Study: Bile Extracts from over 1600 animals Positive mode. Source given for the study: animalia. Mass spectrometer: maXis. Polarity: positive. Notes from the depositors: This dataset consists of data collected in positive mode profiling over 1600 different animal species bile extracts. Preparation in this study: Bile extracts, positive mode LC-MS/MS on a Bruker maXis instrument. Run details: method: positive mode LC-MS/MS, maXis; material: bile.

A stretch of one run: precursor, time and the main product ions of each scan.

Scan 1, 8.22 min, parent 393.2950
- Major (>20%): 149.0233 184.0708 393.2974
- Minor (<20%): 148.9868 150.0263 151.0274 264.2681 281.1662

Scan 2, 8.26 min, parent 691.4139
- Major (>20%): 184.0714 301.1369 413.2629 414.2672
- Minor (<20%): 185.0809 226.9526 302.1372

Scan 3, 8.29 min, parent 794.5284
- Major (>20%): 184.0727 611.4615
- Minor (<20%): 146.9826 185.0714 612.4712 613.4746 614.4701 735.4564 736.4584 737.4715 794.5350

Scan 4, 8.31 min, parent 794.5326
- Major (>20%): 184.0726 611.4628
- Minor (<20%): 146.9801 185.0746 612.4664 613.4796 735.4622 736.4630 737.4758 794.5322

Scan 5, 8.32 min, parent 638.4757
- Major (>20%): 301.1362
- Minor (<20%): 184.0735 245.0750 264.2603 265.2717 283.2592 299.0629 301.0748 302.1363 311.2937

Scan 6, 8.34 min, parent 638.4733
- Major (>20%): 264.2672 283.2633 301.1370 302.1448 311.2815
- Minor (<20%): 184.8844 242.9552 245.0746 246.0908 252.2710 282.2775 283.2172 284.2586 299.0659 301.0578 304.1693 360.3304 605.1160

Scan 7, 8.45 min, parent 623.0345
- Major (>20%): 455.9871 475.9910 477.9847 540.0040 558.0115 623.0316
- Minor (<20%): 204.9765 226.9555 289.9443 301.1386 331.9530 351.9541 353.9551 373.9631 393.9712 413.9827 415.9781 541.0016

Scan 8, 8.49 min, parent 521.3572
- Major (>20%): 184.0727 479.3141 521.3557
- Minor (<20%): 104.1060 134.9984 148.0029 184.0487 186.0793 241.0672 301.1271 342.3232 442.8319

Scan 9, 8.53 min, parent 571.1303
- Major (>20%): 568.5783 569.5812 571.1267
- Minor (<20%): 147.0825 148.9836 184.0531 184.0707 299.0546 301.0542 301.1101 543.1047 543.9672 544.0616 544.1076 545.1047 546.1002 569.3972 569.4773

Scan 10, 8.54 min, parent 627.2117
- Major (>20%): 301.1394
- Minor (<20%): 158.9679 200.9484 216.9196 218.9191 242.9359 245.0811 299.0739 302.1407 347.2529 349.0406

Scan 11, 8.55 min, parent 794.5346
- Major (>20%): 184.0726
- Minor (<20%): 146.9797 185.0783 611.4696 612.4709 613.4822 614.4767 615.4986 735.4561 736.4597 737.4721 794.5272

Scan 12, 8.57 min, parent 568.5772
- Major (>20%): 226.9504 568.5820
- Minor (<20%): 96.0907 158.9531 244.1337 289.1589 301.1328 371.1340 402.0633 566.4767 566.5360 566.5754

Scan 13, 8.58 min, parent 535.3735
- Major (>20%): 535.3708
- Minor (<20%): 112.0697 135.0060 184.0741 200.9560 329.0922 357.2251 493.2839 493.3281 494.3281

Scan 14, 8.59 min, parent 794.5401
- Major (>20%): 184.0733
- Minor (<20%): 146.9794 185.0768 611.4681 612.4739 613.4760 614.4586 615.4997 735.4515 737.4752 738.4913

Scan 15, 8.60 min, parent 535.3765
- Major (>20%): 535.3769
- Minor (<20%): 135.0074 164.0800 184.8853 200.9457 225.0407 264.2509 299.0654 300.0658 493.3216 494.2196 494.3294 533.4492

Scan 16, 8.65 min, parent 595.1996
- Major (>20%): 595.1993
- Minor (<20%): 135.0090 190.9165 195.0308 200.9382 240.2663 267.1573 269.1153 539.1371 593.1678 593.3342

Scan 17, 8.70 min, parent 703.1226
- Major (>20%): 184.0721 264.2684 703.1249
- Minor (<20%): 158.9630 185.0791 190.9216 226.9496 265.2665

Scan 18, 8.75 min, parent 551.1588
- Major (>20%): 262.2589 285.0159 298.3507 549.2919 551.1543

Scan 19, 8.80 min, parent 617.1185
- Major (>20%): 617.1210
- Minor (<20%): 158.9710 216.9230 218.9111 223.0484 225.0487 226.0477 226.9534 227.0310 287.0093 299.0468 299.0609 300.0640 301.0309 301.0647 355.0756 356.0769 357.0637

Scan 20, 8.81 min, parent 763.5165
- Major (>20%): 184.0728 301.1380
- Minor (<20%): 185.0725 216.9232 226.9536 302.1484 464.2787 485.3555 486.3612

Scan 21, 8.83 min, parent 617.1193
- Major (>20%): 617.1159
- Minor (<20%): 158.9691 175.0367 184.8933 206.8794 216.9248 223.0679 225.0681 226.2183 226.9315 281.1906 286.0103 299.0540 300.0312 301.0596 356.0714 359.0681 477.9759

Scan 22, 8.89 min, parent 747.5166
- Major (>20%): 301.1396
- Minor (<20%): 184.0711 200.9597 216.9205 226.9536 301.0623 302.1384 469.2901 469.3647 470.3401

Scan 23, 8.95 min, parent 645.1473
- Major (>20%): 645.1509
- Minor (<20%): 135.0054 154.0625 158.9613 216.9091 226.9599 239.0853 241.0752 244.9600 264.2472 302.9209 357.0722 559.3918 617.1132 618.0970 618.1420 619.1175 643.1323

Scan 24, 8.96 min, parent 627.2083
- Major (>20%): 216.9218 301.1409
- Minor (<20%): 158.9558 176.0670 184.8916 190.9166 226.9514 246.0729 301.0711 302.1444 349.0523 355.0753 624.0364 624.1699 625.0516 625.1450 625.1802 625.5334

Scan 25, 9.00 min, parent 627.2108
- Major (>20%): 216.9254 226.9530 301.1403
- Minor (<20%): 158.9628 200.9501 218.9162 218.9946 223.0652 270.9572 299.0560 299.1212 302.1425 303.1378 349.0400 350.0656 624.1741 625.1509 625.5249

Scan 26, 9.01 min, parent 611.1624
- Major (>20%): 611.1628
- Minor (<20%): 135.0020 200.9500 270.9832 283.2576 609.3419

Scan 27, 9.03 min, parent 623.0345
- Major (>20%): 226.9521 301.1368 477.9967 540.0065 558.0211 623.0374
- Minor (<20%): 216.9231 245.9366 289.9431 291.9275 373.9665 393.9636 413.9625 415.9790 455.9882 475.9865 478.9713 539.9302

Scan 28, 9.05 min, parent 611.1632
- Major (>20%): 611.1602
- Minor (<20%): 135.0023 158.9581 200.9530 216.9217 223.0638 226.0141 226.9614 232.0973 268.9473 283.2613 285.1734 470.9950 543.2921 609.1461 609.1907 609.2866 609.3441

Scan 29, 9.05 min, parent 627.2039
- Major (>20%): 226.9501 301.1402 627.1957
- Minor (<20%): 134.9855 135.0083 158.9611 200.9532 216.9228 218.9277 300.1889 301.0894 302.1366 349.0638 350.0669 558.4857 624.0303 625.1486 625.1853

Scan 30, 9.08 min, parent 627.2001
- Major (>20%): 301.1411 627.1942
- Minor (<20%): 158.9635 184.8866 216.9199 218.9229 226.8807 226.9530 301.0633 302.1455 349.0100 349.0603 624.0353 624.1573 625.1304 625.1690 625.2383 625.2881

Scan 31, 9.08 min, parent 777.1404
- Major (>20%): 184.0729
- Minor (<20%): 185.0746 226.9409 777.1511

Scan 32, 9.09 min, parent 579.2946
- Major (>20%): 301.1392 302.1428
- Minor (<20%): 216.9303 283.2626 303.1389

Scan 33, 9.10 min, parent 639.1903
- Major (>20%): 283.2597 301.1320 311.2600 311.2931 639.1918
- Minor (<20%): 135.0058 184.8924 200.9459 206.9011 213.0114 216.9258 226.9514 299.0499 301.0595 302.1479 312.2845 320.8588 336.9246

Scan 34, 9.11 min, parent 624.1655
- Major (>20%): 622.0289
- Minor (<20%): 158.9651 216.9227 226.9461 301.1423 393.9702 477.9812 540.0017 558.0135 621.9046

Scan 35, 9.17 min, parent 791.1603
- Major (>20%): 184.0724 216.9215 226.9497 510.2638 791.1625
- Minor (<20%): 158.9584 184.0117 185.0743 200.9561 260.9502 270.9719 311.9337 326.8958 336.9164 380.9559 512.2545 613.4713 735.4637

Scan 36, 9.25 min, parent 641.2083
- Major (>20%): 641.2144
- Minor (<20%): 158.9611 175.9544 216.9248 244.9662 283.2550 284.2527 301.0525 301.0934 311.2543 311.2863 366.1430 383.2214 639.0804 639.1888 639.2736 639.4963 639.5423

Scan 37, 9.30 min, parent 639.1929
- Major (>20%): 637.1877 639.1934
- Minor (<20%): 135.0050 174.9497 175.9554 200.9542 208.8934 226.9544 248.8689 283.2582 294.9290 301.1416 311.2685 311.2961 312.2997 637.0464 637.1041 637.4750

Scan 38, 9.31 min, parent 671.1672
- Major (>20%): 671.1662
- Minor (<20%): 134.9992 158.9620 167.0501 200.9489 206.8887 216.9270 226.9441 270.9729 274.8798 311.2903 312.3011 349.0619 543.2578 629.3810 630.3724 643.1853 669.1860

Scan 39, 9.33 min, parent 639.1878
- Major (>20%): 226.9527 637.1605 639.1921
- Minor (<20%): 184.8926 190.9334 200.9471 202.9950 216.9168 264.2654 283.2068 283.2657 284.2655 301.1331 311.2888 312.2885 437.1808 599.1045 637.0859

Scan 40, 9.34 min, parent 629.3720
- Major (>20%): 216.9254 218.9223 301.1380 629.3766
- Minor (<20%): 132.9875 135.0061 158.9621 200.9581 226.9525 299.1206 301.0752 301.2169 302.1418 349.0624 350.0502 366.8303 626.1806 627.1691

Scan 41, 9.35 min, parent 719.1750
- Major (>20%): 719.1738
- Minor (<20%): 158.9553 200.9546 216.9231 218.9177 226.9511 244.9851 249.9214 252.8767 256.8121 301.1280 312.9605 361.0067 497.2657 691.1504 692.1490 693.1195 717.5801

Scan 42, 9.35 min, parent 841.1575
- Major (>20%): 226.9509 841.1553
- Minor (<20%): 158.9629 176.0627 191.0253 200.9480 216.9201 270.9514 276.8731 294.9431 336.9315 362.9251 654.6230 693.4092 838.1997 839.1273 839.1786 839.2642

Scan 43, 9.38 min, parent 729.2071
- Major (>20%): 184.0750 729.2142
- Minor (<20%): 121.1050 200.9508 216.9190 218.9115 226.9464 260.9460 271.9748 301.1310 354.9990 659.5174 667.4329 667.4819 685.4124 686.4311 727.1932 727.6423

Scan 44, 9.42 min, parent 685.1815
- Major (>20%): 685.1804
- Minor (<20%): 135.0008 216.9214 218.9124 223.0572 224.0637 225.0403 226.9464 227.0346 301.0582 343.2215 356.0744 357.0740 560.4941 561.4772 569.3718 683.2189 683.5129

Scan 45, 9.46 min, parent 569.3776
- Major (>20%): 158.9668 226.9536 566.5645 569.3754
- Minor (<20%): 135.0047 176.0714 200.9516 215.0033 216.9190 226.9115 262.9590 279.8817 346.1417 362.9298 457.2458 482.2908

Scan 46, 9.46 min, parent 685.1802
- Major (>20%): 216.9212 226.9503 683.5270 685.1767
- Minor (<20%): 135.0058 158.9642 206.8954 218.9163 224.0478 285.0173 341.1576 342.8591 343.1946 343.2246 355.0635 560.4907 681.5098 682.5074

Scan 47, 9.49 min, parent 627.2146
- Major (>20%): 158.9653 216.9198 226.9465 301.1373 302.1412
- Minor (<20%): 135.0019 161.0215 200.9428 216.8990 218.9195 227.9565 299.1803 301.0734 349.0577 560.5009 561.5056 624.3804 625.1751

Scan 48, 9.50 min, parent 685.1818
- Major (>20%): 216.9224 226.9511 685.1820
- Minor (<20%): 134.9996 158.9629 206.8904 208.8842 218.9194 284.9290 342.8670 344.8686 352.9030 354.8910 560.4822 682.5175 683.1842 683.4359 683.5188

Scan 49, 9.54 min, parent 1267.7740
- Major (>20%): 1199.7816 1200.6923 1200.7908 1201.7810
- Minor (<20%): 1199.5951 1200.6000 1201.8907 1202.7761 1203.8512

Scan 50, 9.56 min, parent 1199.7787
- Major (>20%): 1199.7850
- Minor (<20%): 226.9464 430.9374 498.8951 641.3413 699.7959 792.5095 1196.7250 1197.7444 1198.2255

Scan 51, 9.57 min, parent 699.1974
- Major (>20%): 226.9528 699.1954
- Minor (<20%): 134.9996 158.9653 176.0686 184.0780 200.9480 216.9252 218.9163 223.0551 226.9230 301.0600 302.9861 355.0647 360.0321 561.5009 697.1270 697.1778

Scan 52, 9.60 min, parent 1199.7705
- Major (>20%): 226.9500 1197.7650 1199.7831
- Minor (<20%): 218.9163 244.0461 294.9338 420.8866 456.9545 464.9138 476.0195 556.8650 596.9287 655.7864 792.5037 792.8028 800.7556 824.5572

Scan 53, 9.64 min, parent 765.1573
- Major (>20%): 765.1571
- Minor (<20%): 216.9230 223.0624 224.0629 225.0491 226.0427 226.9523 281.0533 285.0104 286.0129 299.0611 300.0617 301.0580 355.0725 356.0724 357.0690 373.0991 510.2605

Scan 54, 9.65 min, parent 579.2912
- Major (>20%): 301.1400 302.1457
- Minor (<20%): 135.0048 175.0322 216.9268 303.1491 539.3976 576.5187 577.4522

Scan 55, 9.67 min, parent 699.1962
- Major (>20%): 226.9505 699.1941
- Minor (<20%): 135.0012 158.9617 172.1155 184.0711 190.9221 216.9224 218.9193 228.9628 294.9416 352.8191 362.9110 562.4997 574.4735 574.5056 645.3784 697.1824

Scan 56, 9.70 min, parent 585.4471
- Major (>20%): 585.4451
- Minor (<20%): 134.9878 135.0062 158.9619 175.9556 226.9494 250.9193 301.1347 309.2104 333.1643 515.3503 529.3932 530.3892 582.5699 583.4380 583.5027 583.5567 583.5844

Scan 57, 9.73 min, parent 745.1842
- Major (>20%): 200.9530 745.1797
- Minor (<20%): 135.0034 158.9655 184.0706 208.8883 216.9177 218.9137 226.9474 241.0616 270.9727 336.9077 342.8604 355.0728 356.0727 360.2375 488.2823 743.1667

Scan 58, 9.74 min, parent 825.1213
- Major (>20%): 216.9233 226.9494 825.1279
- Minor (<20%): 146.9788 158.9654 200.9516 218.9161 270.9847 294.9430 352.8869 352.9167 362.9186 420.8829 641.4703 641.5173 765.5225 766.4951 823.3015

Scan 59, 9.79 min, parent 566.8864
- Major (>20%): 158.9619 226.9493
- Minor (<20%): 135.0011 159.9623 177.0196 181.0433 226.9215 227.0487 241.0619 283.2361 284.2318 284.2641 284.2881 298.3521 311.2889 564.5342

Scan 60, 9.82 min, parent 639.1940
- Major (>20%): 639.1966
- Minor (<20%): 158.9685 167.0583 176.0634 200.9516 216.9204 226.9490 242.8398 243.9412 283.2590 284.2641 299.0533 301.1406 311.2457 311.2911 417.0421 543.0881 637.2324

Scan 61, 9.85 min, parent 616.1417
- Major (>20%): 167.0503 216.9186 226.9491 239.0896 301.0540 357.0634 358.0647 616.1359
- Minor (<20%): 158.9640 168.0551 240.0948 241.0880 242.0940 286.0081 287.0112 288.0031 302.0562 356.0735

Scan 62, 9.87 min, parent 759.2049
- Major (>20%): 216.9223 226.9500 759.2012
- Minor (<20%): 158.9614 184.0428 184.0705 200.9538 218.9185 226.9242 284.9066 286.8929 294.9395 352.8991 355.0314 362.8836 691.5283 757.1874 757.2642

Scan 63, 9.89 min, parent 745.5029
- Major (>20%): 685.4291 686.4399
- Minor (<20%): 135.0073 184.0688 196.8415 200.9545 216.8778 216.9178 218.9148 226.9482 270.9829 336.9339 478.3141 495.2744 685.3407 687.4334

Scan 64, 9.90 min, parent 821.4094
- Major (>20%): 685.4331 686.4384
- Minor (<20%): 226.9485 687.4368

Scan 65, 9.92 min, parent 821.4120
- Major (>20%): 685.4355 686.4393
- Minor (<20%): 157.0815 158.9636 226.9474 686.3106 687.4404 818.2702 819.2625

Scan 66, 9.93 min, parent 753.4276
- Major (>20%): 685.4357 686.4414
- Minor (<20%): 158.9685 216.9242 218.9166 226.9515 270.9736 551.3127 607.4094 615.4626 615.4993 616.4872 687.3873 687.4498

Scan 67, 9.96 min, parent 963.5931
- Major (>20%): 216.9249 226.9471 299.1792 301.1404 685.4245 686.4443
- Minor (<20%): 218.9014 284.9107 297.2398 299.1325 302.1462 302.2471 352.8831 362.9217 420.8863 430.8794 430.9250 687.4476

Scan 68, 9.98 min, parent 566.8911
- Major (>20%): 158.9650 226.9492 264.2721 265.2673
- Minor (<20%): 102.0928 135.0019 236.2317 241.0672 282.2762 284.2812 312.3098 362.9195 564.5520

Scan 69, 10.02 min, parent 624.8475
- Major (>20%): 158.9680 216.9210 226.9510 301.1406 540.0081 622.0279 623.0379
- Minor (<20%): 200.9516 217.9289 218.9181 226.8719 236.9321 294.9377 301.1023 349.0677 455.9906 558.0270 621.8855

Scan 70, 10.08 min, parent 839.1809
- Major (>20%): 226.9499 839.1783
- Minor (<20%): 158.9636 216.9153 223.0622 299.0636 300.0574 301.0508 355.0690 356.0646 357.0699 358.0725 359.0302 361.0143 362.9187 373.0837 430.9144 431.0802

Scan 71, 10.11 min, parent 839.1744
- Major (>20%): 226.9505 839.1768
- Minor (<20%): 158.9621 223.0658 225.0477 294.9420 299.0607 300.0647 301.0565 355.0675 356.0626 357.0685 359.0257 361.0294 362.9276 373.0898 430.8998 836.2634

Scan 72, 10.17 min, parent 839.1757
- Major (>20%): 839.1748
- Minor (<20%): 158.9646 216.9185 223.0609 225.0452 226.9503 285.0130 299.0615 300.0624 355.0382 355.0715 356.0698 357.0599 358.0603 359.0281 360.0224 362.9228 430.9066

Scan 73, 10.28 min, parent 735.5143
- Major (>20%): 667.5241 668.5363
- Minor (<20%): 200.9516 216.9251 226.9531 270.9762 602.5528 667.3916 669.5424 670.5520

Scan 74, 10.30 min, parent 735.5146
- Major (>20%): 667.5247 668.5250
- Minor (<20%): 135.0046 200.9539 226.9496 270.9776 329.2445 602.5505 667.3704 669.4834 669.5447
